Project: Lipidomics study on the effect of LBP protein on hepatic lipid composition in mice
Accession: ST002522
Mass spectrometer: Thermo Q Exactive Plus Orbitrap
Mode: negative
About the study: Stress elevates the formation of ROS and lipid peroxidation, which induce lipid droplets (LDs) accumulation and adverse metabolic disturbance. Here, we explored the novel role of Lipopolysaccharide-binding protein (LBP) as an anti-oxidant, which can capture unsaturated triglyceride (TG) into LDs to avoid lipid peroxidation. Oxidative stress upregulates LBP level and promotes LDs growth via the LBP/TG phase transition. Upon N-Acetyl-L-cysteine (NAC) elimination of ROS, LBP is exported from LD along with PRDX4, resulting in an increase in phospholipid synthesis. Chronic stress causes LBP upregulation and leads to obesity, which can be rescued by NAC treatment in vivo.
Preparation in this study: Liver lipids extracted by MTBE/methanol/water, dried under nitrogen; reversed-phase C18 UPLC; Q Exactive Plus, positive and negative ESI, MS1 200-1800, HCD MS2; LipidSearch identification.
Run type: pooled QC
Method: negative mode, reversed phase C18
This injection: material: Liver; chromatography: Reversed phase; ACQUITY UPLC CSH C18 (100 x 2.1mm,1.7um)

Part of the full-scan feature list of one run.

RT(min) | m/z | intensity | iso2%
12.80 | 764.5707 | 1.2e5 | -
12.80 | 898.6911 | 1.0e5 | -
12.80 | 900.7661 | 9.6e4 | -
12.80 | 873.7046 | 8.2e4 | -
12.82 | 1000.7387 | 3.7e5 | 34
12.82 | 694.5941 | 2.8e5 | -
12.82 | 1165.7654 | 1.1e5 | -
12.82 | 879.5958 | 8.7e4 | -
12.85 | 874.6996 | 1.3e6 | 14
12.85 | 806.6072 | 7.7e5 | -
12.85 | 796.6663 | 4.3e5 | -
12.85 | 956.6517 | 4.3e5 | -
12.85 | 888.6714 | 3.1e5 | -
12.85 | 978.6491 | 2.6e5 | 16
12.85 | 772.6116 | 2.2e5 | -
12.85 | 881.6845 | 2.0e5 | -
12.85 | 210.6684 | 2.0e5 | -
12.85 | 721.6133 | 1.6e5 | -
12.85 | 818.5980 | 1.5e5 | -
12.85 | 1044.7611 | 1.4e5 | -
12.85 | 776.6037 | 9.5e4 | -
12.85 | 1064.6591 | 9.4e4 | -
12.85 | 210.9192 | 9.3e4 | -
12.85 | 210.6746 | 8.2e4 | -
12.87 | 708.6155 | 4.2e5 | -
12.87 | 527.4468 | 1.9e5 | -
12.87 | 864.6681 | 1.5e5 | -
12.87 | 942.6882 | 1.4e5 | -
12.89 | 726.6262 | 7.1e5 | -
12.89 | 714.6259 | 2.6e5 | -
12.89 | 716.5968 | 1.9e5 | -
12.89 | 1131.7640 | 1.8e5 | -
12.92 | 717.6157 | 7.8e5 | -
12.92 | 632.5994 | 4.7e5 | -
12.92 | 1026.7539 | 3.5e5 | 22
12.92 | 862.6545 | 2.8e5 | -
12.92 | 915.6824 | 2.4e5 | -
12.92 | 720.6154 | 2.3e5 | -
12.92 | 953.6951 | 1.7e5 | -
12.92 | 914.6867 | 1.6e5 | -
12.92 | 367.9064 | 7.9e4 | -
12.94 | 885.7070 | 1.3e6 | 15
12.94 | 1086.7295 | 9.3e5 | -
12.94 | 265.1478 | 8.2e5 | -
12.94 | 758.6074 | 5.6e5 | -
12.94 | 1007.7328 | 3.3e5 | -
12.94 | 972.7348 | 2.8e5 | -
12.94 | 248.9606 | 2.4e5 | -
12.94 | 316.9477 | 2.3e5 | -
12.94 | 732.5895 | 1.9e5 | -
12.96 | 684.5470 | 4.6e5 | -
12.96 | 208.0646 | 4.3e5 | -
12.96 | 1033.7479 | 4.2e5 | -
12.96 | 641.5382 | 2.8e5 | -
12.96 | 749.5893 | 1.4e5 | -
12.96 | 582.5108 | 1.3e5 | -
12.99 | 891.7194 | 2.0e5 | -
12.99 | 1004.6157 | 1.3e5 | -
12.99 | 1007.6253 | 9.3e4 | -
12.99 | 898.6995 | 8.8e4 | -
12.99 | 768.5457 | 8.1e4 | -
13.01 | 726.5606 | 1.1e6 | -
13.01 | 215.1735 | 8.9e5 | -
13.01 | 214.9294 | 7.4e5 | -
13.01 | 215.1802 | 3.8e5 | -
13.01 | 808.6229 | 3.4e5 | -
13.01 | 876.6828 | 2.9e5 | -
13.01 | 943.6537 | 2.5e5 | -
13.01 | 973.6697 | 1.8e5 | -
13.01 | 1046.6277 | 1.6e5 | -
13.01 | 267.1964 | 7.9e4 | -
13.03 | 849.6627 | 9.5e5 | 42
13.03 | 737.5763 | 4.7e5 | -
13.03 | 938.6893 | 4.3e5 | -
13.03 | 1742.3718 | 3.3e5 | 66
13.03 | 1076.7721 | 2.9e5 | -
13.03 | 989.6468 | 2.3e5 | -
13.03 | 667.5513 | 2.2e5 | -
13.03 | 974.6749 | 1.8e5 | -
13.03 | 902.6974 | 1.1e5 | -
13.03 | 239.0921 | 8.6e4 | -
13.06 | 711.5599 | 1.4e6 | -
13.06 | 728.6412 | 6.0e5 | -
13.06 | 710.5637 | 3.1e5 | -
13.06 | 782.6088 | 1.7e5 | -
13.06 | 736.5775 | 8.4e4 | -
13.08 | 712.6456 | 3.9e5 | -
13.08 | 699.6334 | 1.6e5 | -
13.08 | 682.6304 | 9.7e4 | -
13.08 | 361.1635 | 8.8e4 | -
13.10 | 826.6781 | 4.5e5 | -
13.10 | 940.6711 | 4.4e5 | -
13.10 | 862.6547 | 3.2e5 | -
13.10 | 1034.7657 | 2.0e5 | -
13.10 | 985.6407 | 9.8e4 | -
13.13 | 995.6667 | 7.7e5 | 17
13.13 | 1063.6555 | 2.7e5 | -
13.13 | 1052.7690 | 2.5e5 | -
13.13 | 917.6513 | 1.9e5 | 45
13.13 | 976.7385 | 1.9e5 | -
